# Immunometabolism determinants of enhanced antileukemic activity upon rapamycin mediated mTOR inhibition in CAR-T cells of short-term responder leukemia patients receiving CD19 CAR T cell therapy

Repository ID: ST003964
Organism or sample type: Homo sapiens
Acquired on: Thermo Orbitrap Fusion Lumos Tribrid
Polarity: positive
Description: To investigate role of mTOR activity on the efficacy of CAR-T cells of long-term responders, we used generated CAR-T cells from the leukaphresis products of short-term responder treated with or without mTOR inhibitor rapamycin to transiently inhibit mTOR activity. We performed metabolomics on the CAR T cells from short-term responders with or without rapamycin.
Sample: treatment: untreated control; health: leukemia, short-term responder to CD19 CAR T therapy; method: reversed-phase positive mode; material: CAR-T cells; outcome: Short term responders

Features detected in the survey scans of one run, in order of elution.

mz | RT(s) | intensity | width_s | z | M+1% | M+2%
985.7959 | 64 | 1.3e6 | 5 | - | - | -
1026.1295 | 64 | 1.3e6 | 4 | - | - | -
975.1473 | 64 | 1.3e6 | 4 | - | - | -
1162.1037 | 64 | 1.3e6 | 3 | - | - | -
1323.2365 | 64 | 1.2e6 | 5 | - | - | -
968.7922 | 64 | 1.2e6 | 5 | - | - | -
1195.0822 | 64 | 1.2e6 | 3 | - | - | -
1257.7426 | 64 | 1.1e6 | 4 | - | - | -
1370.7218 | 64 | 1.1e6 | 5 | - | - | -
1043.1345 | 64 | 1.0e6 | 5 | 3 | 104 | -
1302.7337 | 64 | 1.0e6 | 4 | - | - | -
1071.4549 | 64 | 1.0e6 | 5 | - | - | -
1013.7847 | 64 | 1.0e6 | 6 | - | - | -
100.7582 | 64 | 8.7e5 | 5 | - | - | -
1177.4094 | 64 | 8.5e5 | 4 | - | - | -
1240.0738 | 64 | 8.0e5 | 4 | - | - | -
1492.7027 | 64 | 7.9e5 | 3 | - | - | -
1353.3853 | 64 | 7.7e5 | 2 | - | - | -
1308.7248 | 64 | 5.9e5 | 3 | - | - | -
1153.2694 | 65 | 2.2e6 | 6 | 2 | 92 | -
540.8830 | 65 | 2.1e6 | 6 | - | - | -
1032.7668 | 65 | 2.1e6 | 4 | 1 | 42 | -
821.3201 | 65 | 2.1e6 | 5 | - | - | -
957.2948 | 65 | 2.0e6 | 5 | - | - | -
1036.1113 | 65 | 2.0e6 | 4 | - | - | -
889.3077 | 65 | 1.9e6 | 4 | 2 | 100 | -
1212.0852 | 65 | 1.8e6 | 5 | - | - | -
1296.7289 | 65 | 1.8e6 | 5 | 1 | 70 | -
1139.4416 | 65 | 1.8e6 | 4 | - | - | -
1172.0850 | 65 | 1.6e6 | 5 | - | - | -
1289.2425 | 65 | 1.6e6 | 4 | - | - | -
1149.4242 | 65 | 1.6e6 | 4 | - | - | -
1048.7910 | 65 | 1.6e6 | 5 | - | - | -
1390.7214 | 65 | 1.6e6 | 5 | - | - | -
1008.4587 | 65 | 1.5e6 | 5 | - | - | -
1247.2626 | 65 | 1.5e6 | 6 | 2 | 89 | -
651.3522 | 65 | 1.4e6 | 5 | - | - | -
575.3775 | 65 | 1.4e6 | 5 | 2 | 99 | -
149.6110 | 65 | 1.4e6 | 7 | - | - | -
1255.2500 | 65 | 1.4e6 | 5 | 2 | 84 | -
1161.2560 | 65 | 1.3e6 | 4 | 2 | 154 | -
1424.7176 | 65 | 1.3e6 | 4 | - | - | -
1031.1212 | 65 | 1.2e6 | 4 | - | - | -
1195.2481 | 65 | 1.2e6 | 4 | 2 | 142 | -
986.1294 | 65 | 1.1e6 | 4 | - | - | -
1229.2431 | 65 | 1.1e6 | 4 | 2 | 122 | -
1167.4262 | 65 | 1.1e6 | 5 | - | - | -
1466.6986 | 65 | 1.0e6 | 5 | - | - | -
1127.0969 | 65 | 1.0e6 | 5 | - | - | -
1217.4090 | 65 | 1.0e6 | 4 | - | - | -
855.3137 | 65 | 2.2e6 | 5 | - | - | -
685.3453 | 65 | 2.2e6 | 4 | 2 | 121 | -
1228.7415 | 65 | 2.1e6 | 5 | 1 | 63 | -
787.3266 | 65 | 1.9e6 | 5 | - | - | -
1059.2748 | 65 | 1.9e6 | 3 | 2 | 135 | -
1066.7604 | 65 | 1.9e6 | 5 | - | - | -
991.2879 | 65 | 1.8e6 | 5 | 2 | 146 | -
1100.7547 | 65 | 1.7e6 | 4 | - | - | -
149.6167 | 65 | 1.6e6 | 3 | - | - | -
1304.7158 | 65 | 1.4e6 | 3 | - | - | -
1364.7142 | 65 | 1.4e6 | 5 | 1 | 103 | -
1202.7350 | 65 | 1.3e6 | 2 | - | - | -
178.2870 | 65 | 1.2e6 | 9 | - | - | -
617.3582 | 65 | 1.2e6 | 4 | - | - | -
1104.4335 | 65 | 1.2e6 | 3 | - | - | -
312.9113 | 65 | 1.1e6 | 5 | - | - | -
1127.4277 | 65 | 8.3e5 | 5 | 3 | 198 | -
209.0784 | 65 | 8.0e5 | 11 | - | - | -
1338.7106 | 65 | 7.6e5 | 5 | - | - | -
753.3328 | 66 | 2.2e6 | 5 | 2 | 99 | -
1036.8653 | 66 | 2.1e6 | 2 | - | - | -
998.7734 | 66 | 2.1e6 | 4 | - | - | -
326.8868 | 66 | 1.9e6 | 4 | - | - | -
106.9505 | 66 | 1.8e6 | 6 | - | - | -
1006.7613 | 66 | 1.8e6 | 4 | - | - | -
1070.8602 | 66 | 1.5e6 | 3 | - | - | -
122.9245 | 66 | 1.5e6 | 4 | - | - | -
780.8899 | 66 | 2.1e6 | 2 | - | - | -
678.9093 | 66 | 2.1e6 | 2 | - | - | -
746.8970 | 66 | 2.0e6 | 2 | - | - | -
882.8705 | 66 | 1.9e6 | 2 | - | - | -
1030.9305 | 66 | 1.9e6 | 2 | - | - | -
916.8649 | 66 | 1.8e6 | 2 | - | - | -
833.4054 | 66 | 1.7e6 | 2 | - | - | -
568.9412 | 66 | 1.5e6 | 2 | - | - | -
773.4053 | 66 | 1.4e6 | 2 | - | - | -
1168.7416 | 66 | 1.4e6 | 4 | - | - | -
526.9607 | 66 | 1.3e6 | 3 | - | - | -
663.4373 | 66 | 1.3e6 | 2 | - | - | -
807.4001 | 66 | 1.1e6 | 2 | - | - | -
671.4244 | 66 | 1.1e6 | 2 | - | - | -
969.3796 | 66 | 1.0e6 | 2 | - | - | -
712.9023 | 67 | 2.1e6 | 2 | - | - | -
815.1000 | 67 | 2.1e6 | 2 | - | - | -
255.9781 | 67 | 1.8e6 | 3 | - | - | -
225.0349 | 68 | 2.2e6 | 2 | - | - | -
177.0247 | 68 | 1.9e6 | 2 | - | - | -
191.0403 | 68 | 1.8e6 | 2 | - | - | -
383.1161 | 68 | 1.3e6 | 2 | - | - | -
696.9606 | 68 | 1.2e6 | 2 | - | - | -
185.9598 | 68 | 1.1e6 | 2 | - | - | -
578.8195 | 68 | 1.0e6 | 4 | - | - | -
222.0292 | 68 | 9.8e5 | 2 | - | - | -
297.9677 | 68 | 7.5e5 | 2 | - | - | -
154.0475 | 68 | 6.1e5 | 2 | - | - | -
265.1117 | 68 | 4.1e5 | 2 | - | - | -
359.0648 | 69 | 2.2e6 | 2 | - | - | -
620.9643 | 69 | 2.0e6 | 2 | - | - | -
134.0447 | 69 | 1.8e6 | 2 | - | - | -
155.0427 | 69 | 1.8e6 | 2 | - | - | -
333.9651 | 69 | 1.8e6 | 2 | - | - | -
342.8473 | 69 | 1.8e6 | 2 | - | - | -
222.8888 | 69 | 1.7e6 | 2 | - | - | -
419.0029 | 69 | 1.4e6 | 2 | - | - | -
238.0453 | 69 | 1.3e6 | 2 | - | - | -
133.0608 | 69 | 1.2e6 | 2 | - | - | -
718.9409 | 69 | 9.5e5 | 2 | - | - | -
156.0267 | 69 | 9.4e5 | 2 | - | - | -
386.1592 | 69 | 8.7e5 | 2 | - | - | -
305.9188 | 69 | 8.7e5 | 2 | - | - | -
120.0655 | 69 | 8.3e5 | 2 | - | - | -
141.9586 | 69 | 7.8e5 | 2 | - | - | -
300.8630 | 69 | 7.7e5 | 2 | - | - | -
316.9826 | 69 | 7.4e5 | 2 | - | - | -
260.0271 | 69 | 5.9e5 | 2 | - | - | -
260.0740 | 69 | 4.6e5 | 2 | - | - | -
149.9998 | 69 | 3.8e5 | 2 | - | - | -
311.9833 | 69 | 2.2e6 | 2 | - | - | -
290.0014 | 69 | 2.0e6 | 2 | - | - | -
158.9220 | 69 | 2.0e6 | 3 | - | - | -
600.8011 | 69 | 1.9e6 | 2 | - | - | -
326.0141 | 69 | 1.9e6 | 2 | - | - | -
332.0387 | 69 | 1.9e6 | 3 | - | - | -
480.8425 | 69 | 1.6e6 | 2 | - | - | -
742.7413 | 69 | 1.5e6 | 2 | - | - | -
114.0662 | 69 | 1.5e6 | 2 | - | - | -
152.0318 | 69 | 1.5e6 | 3 | - | - | -
360.8838 | 69 | 1.3e6 | 2 | - | - | -
518.7982 | 69 | 1.1e6 | 2 | - | - | -
409.9601 | 69 | 1.0e6 | 2 | - | - | -
244.8964 | 69 | 9.0e5 | 2 | - | - | -
638.7569 | 69 | 8.8e5 | 2 | - | - | -
445.9726 | 69 | 8.1e5 | 2 | - | - | -
124.9375 | 69 | 8.0e5 | 2 | - | - | -
102.0549 | 69 | 7.9e5 | 3 | - | - | -
400.0508 | 69 | 6.9e5 | 5 | - | - | -
216.0632 | 69 | 6.9e5 | 3 | - | - | -
720.7591 | 69 | 6.7e5 | 2 | - | - | -
520.0093 | 69 | 6.1e5 | 3 | - | - | -
365.9395 | 69 | 6.0e5 | 2 | - | - | -
304.0325 | 69 | 5.6e5 | 2 | - | - | -
565.9314 | 69 | 5.4e5 | 2 | - | - | -
496.8166 | 69 | 5.1e5 | 2 | - | - | -
207.9983 | 69 | 4.3e5 | 2 | - | - | -
252.1078 | 69 | 4.1e5 | 4 | - | - | -
255.1010 | 69 | 4.0e5 | 2 | - | - | -
605.8574 | 69 | 3.8e5 | 2 | - | - | -
348.0125 | 69 | 3.6e5 | 2 | - | - | -
279.0476 | 70 | 1.7e6 | 3 | - | - | -
338.9017 | 70 | 1.4e6 | 5 | - | - | -
458.8610 | 70 | 1.1e6 | 7 | - | - | -
205.0682 | 70 | 1.1e6 | 6 | - | - | -
556.8371 | 70 | 4.3e5 | 5 | - | - | -
387.9780 | 70 | 4.2e5 | 4 | - | - | -
288.0750 | 71 | 2.0e6 | 4 | - | - | -
378.1156 | 71 | 4.1e5 | 5 | - | - | -
218.9431 | 71 | 4.1e5 | 5 | - | - | -
100.9884 | 71 | 5.9e5 | 7 | - | - | -
261.0370 | 71 | 4.8e5 | 4 | - | - | -
143.9881 | 71 | 4.7e5 | 4 | - | - | -
291.1189 | 71 | 3.2e5 | 4 | - | - | -
123.0804 | 72 | 4.6e5 | 4 | - | - | -
292.1029 | 74 | 1.2e6 | 5 | 1 | 13 | -
294.1186 | 74 | 5.3e5 | 5 | 1 | 13 | -
269.2485 | 74 | 4.7e5 | 206 | - | - | -
370.8393 | 75 | 5.9e5 | 7 | - | - | -
348.8572 | 75 | 5.6e5 | 7 | - | - | -
347.0941 | 75 | 5.1e5 | 6 | - | - | -
392.8211 | 75 | 4.8e5 | 3 | - | - | -
291.9072 | 75 | 4.4e5 | 7 | - | - | -
113.9636 | 75 | 3.9e5 | 5 | - | - | -
268.8909 | 75 | 3.7e5 | 2 | - | - | -
468.8157 | 75 | 3.4e5 | 3 | - | - | -
332.0953 | 75 | 3.4e5 | 7 | - | - | -
146.1176 | 75 | 2.0e6 | 4 | 1 | 7 | -
123.0804 | 76 | 4.8e5 | 6 | 1 | 11 | -
427.0950 | 77 | 8.4e5 | 5 | 1 | 16 | 11
138.0525 | 77 | 3.7e5 | 4 | - | - | -
227.2191 | 77 | 3.6e5 | 35 | - | - | -
153.1274 | 78 | 1.1e6 | 106 | - | - | -
137.1324 | 78 | 6.0e5 | 13 | - | - | -
354.1693 | 78 | 5.3e5 | 3 | - | - | -
358.0675 | 78 | 3.4e5 | 37 | - | - | -
356.0703 | 79 | 2.2e6 | 38 | - | - | -
131.9297 | 79 | 2.0e6 | 2 | - | - | -
374.0987 | 79 | 1.5e6 | 38 | - | - | -
245.2296 | 79 | 1.0e6 | 35 | - | - | -
206.8907 | 79 | 4.6e5 | 4 | - | - | -
149.9404 | 79 | 8.5e5 | 4 | - | - | -
229.9069 | 79 | 7.0e5 | 4 | - | - | -
108.9138 | 79 | 6.7e5 | 4 | - | - | -
133.9268 | 79 | 6.2e5 | 4 | - | - | -
272.8623 | 79 | 4.8e5 | 13 | - | - | -
174.9534 | 79 | 3.6e5 | 4 | - | - | -
151.9374 | 79 | 3.2e5 | 4 | - | - | -
172.9564 | 80 | 1.2e6 | 4 | - | - | -
134.0270 | 80 | 3.5e5 | 5 | - | - | -
324.0592 | 80 | 1.5e6 | 6 | 1 | 12 | -
346.0410 | 80 | 6.7e5 | 6 | 1 | 12 | -
252.1442 | 80 | 3.2e5 | 17 | - | - | -
134.1175 | 81 | 3.9e5 | 4 | - | - | -
123.0804 | 81 | 4.8e5 | 7 | - | - | -
135.9453 | 81 | 3.8e5 | 5 | - | - | -
139.0754 | 81 | 3.2e5 | 22 | - | - | -
113.9636 | 82 | 7.3e5 | 5 | - | - | -
373.0806 | 82 | 5.8e5 | 36 | - | - | -
116.9661 | 83 | 4.9e5 | 5 | - | - | -
118.9426 | 84 | 1.2e6 | 3 | - | - | -
135.9453 | 85 | 1.2e6 | 3 | - | - | -
274.0922 | 85 | 3.1e5 | 4 | - | - | -
172.9523 | 86 | 3.7e5 | 11 | - | - | -
118.9426 | 87 | 9.8e5 | 2 | - | - | -
175.1190 | 87 | 5.2e5 | 26 | - | - | -
215.9117 | 87 | 5.0e5 | 16 | - | - | -
128.0192 | 87 | 4.9e5 | 6 | - | - | -
110.0087 | 87 | 3.2e5 | 5 | - | - | -
135.9453 | 87 | 1.4e6 | 2 | - | - | -
196.9325 | 87 | 4.8e5 | 12 | - | - | -
113.9637 | 88 | 1.9e6 | 6 | - | - | -
238.9279 | 88 | 6.1e5 | 15 | - | - | -
152.0567 | 88 | 4.6e5 | 4 | - | - | -
242.5620 | 88 | 4.1e5 | 4 | - | - | -
260.1129 | 89 | 2.1e6 | 6 | 1 | 11 | -
118.9426 | 89 | 1.6e6 | 4 | - | - | -
193.9300 | 89 | 1.1e6 | 10 | - | - | -
118.0862 | 90 | 1.6e6 | 5 | - | - | -
157.0108 | 90 | 9.8e5 | 4 | - | - | -
152.0473 | 90 | 6.2e5 | 17 | - | - | -
110.0087 | 90 | 4.5e5 | 5 | - | - | -
178.9928 | 90 | 3.5e5 | 4 | - | - | -
139.9822 | 90 | 2.2e6 | 12 | 1 | 3 | -
116.9662 | 90 | 1.2e6 | 8 | - | - | -
146.0924 | 90 | 1.1e6 | 4 | - | - | -
125.9864 | 90 | 7.2e5 | 9 | - | - | -
128.0191 | 90 | 6.2e5 | 27 | 1 | 12 | -
107.9504 | 90 | 3.5e5 | 13 | - | - | -
135.9453 | 92 | 1.5e6 | 7 | - | - | -
277.1030 | 92 | 6.2e5 | 5 | - | - | -
139.0498 | 92 | 3.9e5 | 3 | - | - | -
191.0485 | 92 | 4.7e5 | 4 | - | - | -
139.0501 | 94 | 1.7e6 | 4 | - | - | -
127.1333 | 94 | 1.3e6 | 5 | - | - | -
251.2657 | 94 | 5.7e5 | 4 | - | - | -
414.3419 | 94 | 4.0e5 | 4 | - | - | -
273.2478 | 94 | 3.8e5 | 4 | - | - | -
210.0889 | 94 | 3.3e5 | 4 | - | - | -
429.3067 | 94 | 3.2e5 | 4 | - | - | -
403.1618 | 94 | 3.1e5 | 4 | - | - | -
560.0790 | 94 | 3.1e5 | 8 | - | - | -
170.1003 | 94 | 8.9e5 | 5 | - | - | -
224.0634 | 94 | 4.2e5 | 36 | - | - | -
305.1850 | 94 | 3.6e5 | 4 | - | - | -
341.1615 | 94 | 3.3e5 | 4 | - | - | -
278.0327 | 94 | 3.2e5 | 5 | - | - | -
430.3135 | 94 | 3.2e5 | 2 | - | - | -
226.0614 | 95 | 4.7e5 | 4 | - | - | -
162.0761 | 96 | 2.0e6 | 5 | 1 | 10 | -
450.1723 | 96 | 1.2e6 | 4 | 1 | 14 | -
146.9375 | 97 | 4.9e5 | 5 | - | - | -
164.9481 | 97 | 4.6e5 | 7 | - | - | -
143.9590 | 97 | 4.1e5 | 11 | - | - | -
116.0706 | 97 | 3.6e5 | 12 | - | - | -
198.9089 | 97 | 3.4e5 | 19 | - | - | -
135.9453 | 97 | 1.7e6 | 4 | - | - | -
375.0955 | 97 | 4.2e5 | 36 | - | - | -
102.9702 | 97 | 3.8e5 | 16 | - | - | -
357.0671 | 98 | 1.3e6 | 38 | - | - | -
116.9661 | 98 | 1.3e6 | 5 | - | - | -
717.1145 | 98 | 7.8e5 | 4 | 1 | 27 | -
672.1060 | 98 | 7.3e5 | 4 | 1 | 26 | -
694.0874 | 98 | 6.2e5 | 4 | - | - | -
374.5256 | 98 | 4.7e5 | 4 | 2 | 59 | -
428.0083 | 98 | 4.7e5 | 4 | - | - | -
189.0734 | 98 | 4.6e5 | 4 | - | - | -
423.9602 | 98 | 3.5e5 | 5 | - | - | -
214.0255 | 98 | 3.3e5 | 3 | - | - | -
695.1329 | 99 | 2.0e6 | 4 | 1 | 24 | -
446.9872 | 99 | 8.3e5 | 4 | 1 | 22 | -
125.9864 | 99 | 6.8e5 | 6 | - | - | -
222.0119 | 99 | 6.2e5 | 4 | - | - | -
392.0343 | 99 | 6.0e5 | 5 | - | - | -
499.9662 | 99 | 5.6e5 | 6 | - | - | -
223.0310 | 99 | 4.4e5 | 4 | - | - | -
401.9894 | 99 | 3.7e5 | 5 | - | - | -
749.0521 | 99 | 3.7e5 | 4 | - | - | -
586.1688 | 99 | 3.4e5 | 2 | - | - | -
144.9611 | 99 | 3.3e5 | 16 | - | - | -
436.9584 | 99 | 3.3e5 | 5 | - | - | -
498.9586 | 99 | 3.1e5 | 5 | - | - | -
163.9402 | 99 | 1.6e6 | 18 | - | - | -
136.9532 | 99 | 5.4e5 | 10 | - | - | -
110.0087 | 99 | 4.6e5 | 32 | - | - | -
107.9504 | 99 | 4.1e5 | 6 | - | - | -
102.9702 | 99 | 4.0e5 | 6 | - | - | -
141.0910 | 99 | 3.6e5 | 338 | - | - | -
102.1274 | 100 | 6.5e5 | 3 | - | - | -
655.1537 | 100 | 4.2e5 | 3 | - | - | -
307.0835 | 100 | 3.2e5 | 4 | - | - | -
280.1391 | 101 | 1.0e6 | 4 | - | - | -
332.5618 | 101 | 9.0e5 | 5 | - | - | -
262.1286 | 101 | 7.2e5 | 4 | - | - | -
189.9560 | 101 | 6.3e5 | 4 | - | - | -
169.0355 | 101 | 5.0e5 | 4 | - | - | -
233.0592 | 101 | 4.6e5 | 4 | - | - | -
174.1489 | 101 | 3.9e5 | 5 | - | - | -
291.0645 | 101 | 3.0e5 | 5 | - | - | -
287.1833 | 102 | 1.8e6 | 5 | - | - | -
233.9823 | 102 | 1.8e6 | 3 | - | - | -
128.9507 | 102 | 1.3e6 | 6 | - | - | -
269.1727 | 102 | 1.1e6 | 4 | - | - | -
242.1839 | 102 | 1.0e6 | 5 | - | - | -
190.9638 | 102 | 8.9e5 | 3 | - | - | -
315.0191 | 102 | 7.7e5 | 2 | - | - | -
174.9915 | 102 | 7.5e5 | 4 | - | - | -
230.9826 | 102 | 6.0e5 | 5 | 1 | 24 | -
664.1160 | 102 | 5.9e5 | 4 | 1 | 35 | -
159.0138 | 102 | 5.7e5 | 4 | - | - | -
152.0706 | 102 | 5.4e5 | 4 | - | - | -
158.1176 | 102 | 5.3e5 | 4 | - | - | -
198.1576 | 102 | 5.1e5 | 4 | - | - | -
207.9665 | 102 | 4.9e5 | 4 | - | - | -
290.0804 | 102 | 4.3e5 | 4 | - | - | -
322.9641 | 102 | 3.5e5 | 4 | - | - | -
161.9610 | 102 | 3.3e5 | 3 | - | - | -
212.0587 | 102 | 3.2e5 | 4 | - | - | -
247.1402 | 102 | 3.1e5 | 4 | - | - | -
349.0542 | 102 | 1.8e6 | 7 | 1 | 12 | -
102.1277 | 102 | 1.3e6 | 3 | 1 | 7 | -
170.9767 | 102 | 1.0e6 | 5 | - | - | -
140.9871 | 102 | 6.1e5 | 4 | - | - | -
130.9664 | 102 | 5.9e5 | 12 | - | - | -
242.9979 | 102 | 4.8e5 | 3 | - | - | -
135.0029 | 102 | 4.1e5 | 4 | - | - | -
386.0470 | 102 | 4.0e5 | 5 | - | - | -
159.0277 | 102 | 3.6e5 | 4 | - | - | -
188.9874 | 102 | 3.4e5 | 4 | - | - | -
158.1539 | 102 | 3.2e5 | 4 | - | - | -
311.1272 | 103 | 3.3e5 | 5 | - | - | -
132.0365 | 104 | 4.5e5 | 2 | - | - | -
371.0361 | 104 | 3.0e5 | 7 | - | - | -
340.0024 | 104 | 1.5e6 | 3 | 1 | 10 | -
121.0396 | 104 | 6.0e5 | 2 | - | - | -
348.9555 | 105 | 4.2e5 | 11 | - | - | -
286.9557 | 105 | 3.3e5 | 12 | - | - | -
130.0244 | 105 | 8.8e5 | 2 | 1 | 11 | -
113.0202 | 105 | 6.8e5 | 2 | - | - | -
296.9840 | 105 | 3.1e5 | 6 | - | - | -
121.0396 | 106 | 8.8e5 | 2 | - | - | -
139.0502 | 106 | 8.5e5 | 5 | - | - | -
303.9581 | 106 | 5.1e5 | 12 | - | - | -
241.0234 | 106 | 1.2e6 | 11 | 1 | 10 | -
130.0245 | 106 | 1.1e6 | 2 | 1 | 9 | -
140.0089 | 106 | 1.0e6 | 6 | - | - | -
133.0433 | 106 | 8.8e5 | 6 | - | - | -
415.0804 | 106 | 5.9e5 | 6 | 1 | 30 | -
142.0214 | 106 | 5.9e5 | 6 | - | - | -
449.0316 | 106 | 5.7e5 | 6 | - | - | -
265.0343 | 106 | 5.5e5 | 9 | - | - | -
205.9809 | 106 | 4.6e5 | 10 | - | - | -
543.9998 | 106 | 4.3e5 | 7 | - | - | -
627.1102 | 106 | 4.1e5 | 6 | 1 | 27 | -
242.1172 | 106 | 3.9e5 | 6 | - | - | -
529.0350 | 106 | 3.8e5 | 7 | - | - | -
402.0330 | 107 | 2.0e6 | 6 | 1 | 15 | 6
437.0280 | 107 | 1.8e6 | 6 | 1 | 20 | 6
151.0539 | 107 | 1.6e6 | 4 | - | - | -
216.0329 | 107 | 1.6e6 | 6 | 1 | 4 | -
160.0320 | 107 | 1.4e6 | 6 | - | - | -
235.0154 | 107 | 1.4e6 | 7 | 1 | 9 | -
218.0352 | 107 | 1.3e6 | 6 | - | - | -
417.0696 | 107 | 7.6e5 | 5 | 1 | 13 | 16
147.5254 | 107 | 5.4e5 | 8 | - | - | -
437.0753 | 107 | 5.2e5 | 7 | - | - | -
424.0152 | 107 | 4.9e5 | 6 | - | - | -
112.0139 | 107 | 4.3e5 | 6 | - | - | -
445.0165 | 107 | 3.8e5 | 6 | - | - | -
535.0047 | 107 | 3.4e5 | 6 | - | - | -
314.0591 | 108 | 1.2e6 | 5 | 1 | 7 | -
431.0583 | 108 | 9.0e5 | 6 | 1 | 15 | -
441.9977 | 108 | 7.0e5 | 5 | 1 | 42 | -
213.0797 | 108 | 6.5e5 | 6 | - | - | -
444.0277 | 108 | 5.6e5 | 5 | 1 | 43 | -
295.0365 | 108 | 5.5e5 | 6 | - | - | -
150.0477 | 108 | 5.3e5 | 6 | - | - | -
545.0068 | 108 | 4.2e5 | 6 | - | - | -
114.0265 | 108 | 4.0e5 | 7 | - | - | -
294.0059 | 108 | 3.5e5 | 8 | - | - | -
459.0099 | 108 | 3.1e5 | 8 | - | - | -
411.0684 | 108 | 3.1e5 | 6 | - | - | -
210.0608 | 108 | 7.8e5 | 6 | - | - | -
